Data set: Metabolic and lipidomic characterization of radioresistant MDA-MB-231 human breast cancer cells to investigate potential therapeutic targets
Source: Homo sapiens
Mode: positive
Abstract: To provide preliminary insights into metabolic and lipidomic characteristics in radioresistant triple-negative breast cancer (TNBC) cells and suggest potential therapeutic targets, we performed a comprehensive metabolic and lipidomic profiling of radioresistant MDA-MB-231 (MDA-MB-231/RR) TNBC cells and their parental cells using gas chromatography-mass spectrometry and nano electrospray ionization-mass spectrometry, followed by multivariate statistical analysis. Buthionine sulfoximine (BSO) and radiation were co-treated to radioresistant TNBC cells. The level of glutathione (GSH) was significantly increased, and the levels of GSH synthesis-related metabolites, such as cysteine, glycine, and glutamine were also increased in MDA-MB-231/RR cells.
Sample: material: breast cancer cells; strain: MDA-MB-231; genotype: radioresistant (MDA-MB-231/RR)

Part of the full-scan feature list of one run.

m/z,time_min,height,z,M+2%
1086.5,0.11,2.1e4,-,-
616.3,0.11,2.0e4,-,-
627.0,0.12,3.3e4,-,-
814.9,0.12,3.3e4,-,-
775.5,0.12,2.4e4,-,-
831.9,0.12,2.4e4,-,-
780.3,0.12,2.0e4,-,-
579.9,0.12,2.9e4,-,-
639.0,0.12,2.5e4,-,-
484.9,0.12,2.1e4,-,-
1038.1,0.12,2.1e4,-,-
591.6,0.12,2.1e4,-,-
793.3,0.12,2.0e4,-,-
1009.7,0.12,3.9e4,-,-
596.1,0.12,2.8e4,-,-
564.4,0.12,2.3e4,-,-
797.2,0.12,2.3e4,-,-
834.8,0.12,2.5e4,-,-
831.0,0.12,2.2e4,-,-
766.4,0.12,2.1e4,-,-
734.5,0.12,3.0e4,-,-
532.4,0.12,2.7e4,-,-
775.1,0.12,2.3e4,-,-
600.8,0.12,2.1e4,-,-
609.5,0.13,2.8e4,-,-
825.0,0.13,2.6e4,-,-
626.0,0.13,2.1e4,-,-
821.2,0.13,3.0e4,-,-
822.0,0.13,2.6e4,-,-
814.0,0.13,2.5e4,-,-
640.6,0.13,2.3e4,-,-
706.3,0.13,2.0e4,-,-
594.1,0.13,3.8e4,-,-
734.5,0.13,2.6e4,-,-
776.1,0.13,2.6e4,-,-
686.3,0.13,2.3e4,-,-
796.4,0.13,2.1e4,-,-
764.0,0.13,2.1e4,-,-
608.7,0.13,4.0e4,-,-
758.2,0.13,3.3e4,-,-
762.5,0.13,3.1e4,-,-
508.6,0.13,2.9e4,-,-
1040.2,0.13,2.6e4,-,-
590.8,0.13,2.6e4,-,-
622.3,0.13,2.1e4,-,-
563.1,0.13,4.5e4,-,-
759.9,0.13,4.3e4,-,-
785.6,0.13,4.3e4,-,-
805.2,0.13,3.5e4,-,-
817.3,0.13,3.0e4,-,-
774.3,0.13,2.7e4,-,-
640.9,0.13,2.3e4,-,-
612.6,0.13,2.3e4,-,-
744.5,0.13,2.3e4,-,-
583.0,0.13,2.1e4,-,-
643.1,0.13,2.1e4,-,-
783.2,0.14,2.4e4,-,-
585.2,0.14,4.1e4,-,-
733.7,0.14,3.1e4,-,-
721.3,0.14,3.0e4,-,-
642.1,0.14,2.5e4,-,-
823.9,0.14,2.3e4,-,-
781.4,0.14,2.2e4,-,-
985.2,0.14,3.3e4,-,-
790.3,0.14,2.7e4,-,-
730.5,0.14,2.4e4,-,-
809.2,0.14,2.3e4,1,-
835.8,0.14,2.3e4,-,-
1037.8,0.14,2.0e4,-,-
532.2,0.14,4.0e4,-,-
508.7,0.14,3.4e4,-,-
564.4,0.14,2.5e4,-,-
480.6,0.14,2.4e4,-,-
777.4,0.14,2.0e4,-,-
563.1,0.14,4.3e4,-,-
623.5,0.14,2.4e4,-,-
597.1,0.14,2.3e4,1,-
1039.2,0.14,2.2e4,-,-
772.8,0.14,2.2e4,-,-
784.5,0.15,4.2e4,-,-
610.5,0.15,4.0e4,-,-
585.4,0.15,2.4e4,-,-
735.0,0.15,2.2e4,-,-
611.8,0.15,3.6e4,-,-
734.5,0.15,3.5e4,1,-
577.9,0.15,3.4e4,-,-
895.7,0.15,3.2e4,-,-
813.4,0.15,2.2e4,-,-
718.7,0.15,2.2e4,-,-
625.0,0.15,4.1e4,-,-
821.0,0.15,3.2e4,-,-
772.6,0.15,2.5e4,-,-
730.4,0.15,2.0e4,-,-
614.7,0.15,2.0e4,-,-
504.5,0.15,2.8e4,1,-
986.2,0.15,2.5e4,-,-
687.0,0.15,2.4e4,-,-
795.7,0.15,2.3e4,-,-
1037.4,0.15,2.3e4,-,-
480.7,0.15,2.2e4,-,-
792.1,0.15,2.0e4,-,-
565.2,0.15,2.0e4,-,-
598.6,0.15,2.0e4,-,-
768.4,0.16,3.0e4,1,-
719.7,0.16,2.4e4,-,-
522.5,0.16,2.2e4,-,-
586.2,0.16,2.2e4,-,-
817.0,0.16,3.6e4,-,-
746.3,0.16,3.0e4,-,-
606.9,0.16,2.6e4,-,-
834.3,0.16,2.6e4,-,-
685.1,0.16,2.3e4,-,-
773.1,0.16,2.3e4,-,-
825.6,0.16,2.2e4,-,-
811.8,0.16,2.1e4,-,-
626.9,0.16,3.4e4,-,-
782.6,0.16,2.9e4,-,-
504.6,0.16,2.7e4,-,-
763.6,0.16,2.3e4,1,-
733.1,0.16,3.4e4,-,-
775.7,0.16,2.4e4,-,-
676.2,0.16,2.4e4,-,-
606.5,0.16,2.3e4,-,-
577.5,0.16,3.5e4,-,-
895.6,0.16,3.5e4,-,-
623.8,0.16,2.4e4,-,-
614.4,0.16,2.3e4,-,-
611.4,0.17,3.6e4,-,-
816.6,0.17,3.5e4,-,-
895.4,0.17,3.4e4,-,-
896.6,0.17,3.2e4,1,-
821.0,0.17,2.8e4,-,-
798.5,0.17,2.6e4,-,-
707.4,0.17,2.2e4,-,-
632.9,0.17,2.1e4,-,-
773.6,0.17,2.0e4,-,-
1032.8,0.17,2.0e4,-,-
508.5,0.17,3.0e4,-,-
823.1,0.17,2.7e4,-,-
775.1,0.17,2.6e4,-,-
824.0,0.17,2.6e4,-,-
641.0,0.17,2.4e4,-,-
616.0,0.17,2.2e4,-,-
1168.6,0.17,2.1e4,-,-
746.4,0.17,3.5e4,-,-
721.3,0.17,2.7e4,-,-
1008.3,0.17,2.6e4,-,-
830.4,0.17,2.1e4,-,-
822.5,0.17,2.1e4,-,-
816.0,0.17,3.2e4,-,-
814.6,0.17,2.9e4,-,-
641.1,0.17,2.4e4,-,-
826.7,0.17,2.3e4,1,-
792.7,0.17,2.3e4,-,-
809.6,0.17,2.1e4,-,-
1040.5,0.17,2.1e4,-,-
706.5,0.18,2.9e4,-,-
1169.3,0.18,2.5e4,1,-
748.4,0.18,2.4e4,-,-
609.1,0.18,4.5e4,-,-
563.0,0.18,4.3e4,-,-
720.6,0.18,3.6e4,-,-
1009.0,0.18,3.3e4,-,-
615.1,0.18,3.0e4,-,-
705.5,0.18,2.3e4,-,-
894.8,0.18,2.1e4,-,-
778.0,0.18,2.0e4,-,-
798.3,0.18,2.4e4,-,-
791.5,0.18,2.2e4,-,-
897.0,0.18,2.1e4,-,-
686.0,0.18,2.1e4,-,-
705.2,0.18,2.1e4,-,-
535.2,0.18,2.0e4,-,-
808.2,0.18,2.0e4,-,-
578.3,0.18,4.4e4,-,-
508.8,0.18,3.6e4,-,-
985.6,0.18,2.6e4,-,-
806.3,0.18,2.3e4,-,-
732.0,0.18,2.2e4,-,-
987.3,0.18,2.2e4,-,-
794.4,0.18,2.0e4,-,-
1014.3,0.19,4.0e4,-,-
584.8,0.19,2.6e4,-,-
828.4,0.19,2.4e4,1,-
796.2,0.19,2.4e4,-,-
1033.9,0.19,2.3e4,-,-
722.5,0.19,2.3e4,-,-
639.8,0.19,2.0e4,-,-
796.3,0.19,2.6e4,-,-
810.3,0.19,2.3e4,-,-
643.0,0.19,2.1e4,-,-
608.4,0.19,4.0e4,-,-
733.3,0.19,2.8e4,-,-
1168.3,0.19,2.8e4,1,-
746.7,0.19,2.4e4,-,-
564.5,0.19,2.3e4,-,-
823.4,0.19,2.1e4,-,-
782.6,0.19,3.1e4,-,-
1037.3,0.19,2.9e4,-,-
624.8,0.19,3.4e4,1,-
759.8,0.19,3.2e4,-,-
704.5,0.19,2.9e4,-,-
810.5,0.19,2.8e4,-,-
805.7,0.19,2.5e4,-,-
1082.9,0.19,2.5e4,-,-
586.1,0.19,2.2e4,-,-
730.6,0.19,2.1e4,-,-
986.9,0.19,2.0e4,-,-
784.4,0.20,4.0e4,-,-
613.0,0.20,2.9e4,-,-
833.5,0.20,2.6e4,-,-
811.9,0.20,2.1e4,-,-
595.6,0.20,3.4e4,1,-
590.9,0.20,3.1e4,-,-
576.3,0.20,3.0e4,-,-
809.5,0.20,2.9e4,-,-
820.7,0.20,2.6e4,-,-
747.6,0.20,2.3e4,-,-
598.9,0.20,2.2e4,-,-
1034.8,0.20,2.7e4,-,-
623.0,0.20,2.5e4,-,-
834.0,0.20,2.3e4,-,-
766.4,0.20,2.1e4,1,-
639.7,0.20,2.0e4,-,-
762.6,0.20,3.8e4,1,-
684.1,0.20,2.4e4,-,-
718.4,0.20,2.3e4,-,-
596.1,0.20,2.3e4,-,-
778.4,0.20,2.2e4,-,-
748.3,0.20,2.1e4,-,-
591.4,0.20,2.0e4,-,-
758.7,0.21,4.4e4,-,-
835.1,0.21,4.0e4,-,-
1035.7,0.21,2.6e4,-,-
797.3,0.21,2.5e4,-,-
1025.9,0.21,2.1e4,1,-
592.5,0.21,3.8e4,-,-
774.9,0.21,3.4e4,-,-
808.7,0.21,3.0e4,-,-
704.1,0.21,2.3e4,-,-
622.9,0.21,2.2e4,-,-
744.5,0.21,2.0e4,-,-
804.9,0.21,4.5e4,-,-
641.0,0.21,2.4e4,-,-
1042.2,0.21,2.3e4,-,-
759.3,0.21,3.4e4,-,-
625.1,0.21,2.8e4,-,-
624.5,0.21,2.6e4,-,-
734.0,0.21,2.3e4,-,-
812.6,0.21,2.1e4,-,-
722.3,0.21,2.0e4,-,-
828.2,0.21,2.0e4,-,-
638.9,0.21,2.5e4,-,-
790.8,0.21,2.3e4,-,-
984.0,0.21,2.2e4,-,-
612.1,0.22,4.3e4,-,-
592.4,0.22,3.3e4,-,-
606.9,0.22,2.9e4,-,-
616.5,0.22,2.3e4,-,-
533.2,0.22,2.3e4,-,-
744.5,0.22,2.2e4,-,-
1072.2,0.22,2.1e4,-,-
772.4,0.22,2.1e4,-,-
685.0,0.22,2.0e4,-,-
798.6,0.22,3.0e4,-,-
596.3,0.22,2.3e4,1,-
840.7,0.22,2.0e4,1,-
746.5,0.22,3.6e4,1,-
832.9,0.22,3.4e4,-,-
797.0,0.22,2.2e4,-,-
595.7,0.22,3.4e4,-,-
762.8,0.22,2.9e4,-,-
705.1,0.22,2.0e4,-,-
480.7,0.22,2.0e4,-,-
759.6,0.22,3.8e4,-,-
615.2,0.22,2.8e4,-,-
523.0,0.22,2.4e4,-,-
814.3,0.22,2.2e4,-,-
532.2,0.23,4.4e4,-,-
799.9,0.23,4.0e4,-,-
590.7,0.23,2.4e4,-,-
1033.6,0.23,2.3e4,-,-
563.3,0.23,4.3e4,-,-
733.6,0.23,3.7e4,-,-
986.4,0.23,2.8e4,1,-
822.6,0.23,2.4e4,-,-
656.9,0.23,2.0e4,-,-
626.8,0.23,3.1e4,-,-
537.1,0.23,2.5e4,-,-
768.2,0.23,2.5e4,1,-
1037.7,0.23,2.3e4,1,-
1055.1,0.23,2.1e4,-,-
606.9,0.23,3.0e4,-,-
836.0,0.23,2.3e4,-,-
791.0,0.23,2.2e4,-,-
616.9,0.23,2.1e4,-,-
1036.3,0.23,3.1e4,-,-
985.1,0.23,2.9e4,-,-
611.5,0.23,2.8e4,-,-
1008.7,0.23,2.5e4,-,-
1020.8,0.23,2.3e4,-,-
1015.3,0.23,2.1e4,1,-
1058.9,0.23,2.0e4,-,-
1034.5,0.24,2.3e4,-,-
758.3,0.24,3.8e4,-,-
576.3,0.24,3.3e4,-,-
1035.4,0.24,2.8e4,-,-
824.5,0.24,2.7e4,1,-
622.7,0.24,2.2e4,-,-
532.2,0.24,3.6e4,-,-
985.4,0.24,3.2e4,-,-
793.3,0.24,2.8e4,-,-
776.4,0.24,2.7e4,1,-
719.3,0.24,2.1e4,-,-
806.7,0.24,2.0e4,-,-
800.0,0.24,4.2e4,-,-
782.5,0.24,2.7e4,-,-
783.6,0.24,2.5e4,-,-
944.1,0.24,2.2e4,-,-
607.8,0.24,3.0e4,-,-
774.9,0.24,2.9e4,-,-
808.5,0.24,2.5e4,-,-
685.2,0.24,2.4e4,-,-
719.7,0.24,2.1e4,-,-
613.1,0.25,3.2e4,-,-
794.6,0.25,2.5e4,-,-
769.5,0.25,2.3e4,-,-
1034.3,0.25,2.3e4,-,-
808.9,0.25,2.2e4,-,-
795.5,0.25,2.1e4,-,-
612.5,0.25,2.1e4,-,-
677.1,0.25,2.1e4,-,-
768.5,0.25,2.8e4,-,-
735.5,0.25,2.8e4,-,-
834.0,0.25,2.8e4,-,-
795.7,0.25,2.6e4,1,-
1037.3,0.25,2.3e4,-,-
812.4,0.25,2.2e4,-,-
805.2,0.25,3.5e4,1,-
585.1,0.25,3.0e4,-,-
575.8,0.25,2.8e4,-,-
704.7,0.25,2.8e4,-,-
645.0,0.25,2.5e4,-,-
643.0,0.25,2.4e4,-,-
783.3,0.25,2.3e4,-,-
895.1,0.25,2.2e4,-,-
508.7,0.25,2.8e4,-,-
565.1,0.25,2.4e4,-,-
762.5,0.26,3.6e4,-,-
785.6,0.26,2.8e4,-,-
721.5,0.26,2.8e4,1,-
822.5,0.26,2.6e4,-,-
987.4,0.26,2.1e4,-,-
777.9,0.26,2.1e4,1,-
811.5,0.26,2.1e4,-,-
1057.8,0.26,2.1e4,-,-
537.2,0.26,2.4e4,-,-
1045.3,0.26,2.4e4,-,-
806.5,0.26,2.3e4,-,-
690.3,0.26,2.2e4,-,-
720.9,0.26,2.9e4,-,-
1169.6,0.26,2.3e4,-,-
770.4,0.26,2.2e4,-,-
641.5,0.26,2.1e4,-,-
1039.5,0.26,2.1e4,-,-
746.8,0.26,3.2e4,-,-
627.3,0.26,2.7e4,1,-
776.6,0.26,2.6e4,-,-
894.8,0.26,2.5e4,-,-
616.7,0.26,2.3e4,-,-
831.6,0.26,2.2e4,-,-
1015.0,0.26,2.1e4,-,-
830.7,0.26,2.0e4,-,-
831.1,0.27,2.8e4,-,-
776.2,0.27,2.8e4,-,-
614.9,0.27,2.7e4,-,-
796.0,0.27,2.6e4,-,-
1035.8,0.27,2.3e4,-,-
616.1,0.27,2.3e4,-,-
944.0,0.27,2.2e4,-,-
780.7,0.27,2.2e4,-,-
798.8,0.27,3.2e4,-,-
624.4,0.27,3.2e4,-,-
684.1,0.27,2.4e4,-,-
777.5,0.27,2.3e4,-,-
730.5,0.27,2.1e4,-,-
759.5,0.27,3.4e4,-,-
685.1,0.27,3.1e4,-,-
671.2,0.27,2.7e4,-,-
825.0,0.27,2.3e4,-,-
625.8,0.27,2.2e4,-,-
677.0,0.27,2.2e4,-,-
744.4,0.27,2.1e4,-,-
811.0,0.27,2.1e4,-,-
609.1,0.27,4.4e4,-,-
608.5,0.27,4.0e4,-,-
719.5,0.27,2.1e4,-,-
1009.1,0.27,4.4e4,-,-
795.2,0.27,2.8e4,-,-
641.3,0.27,2.6e4,-,-
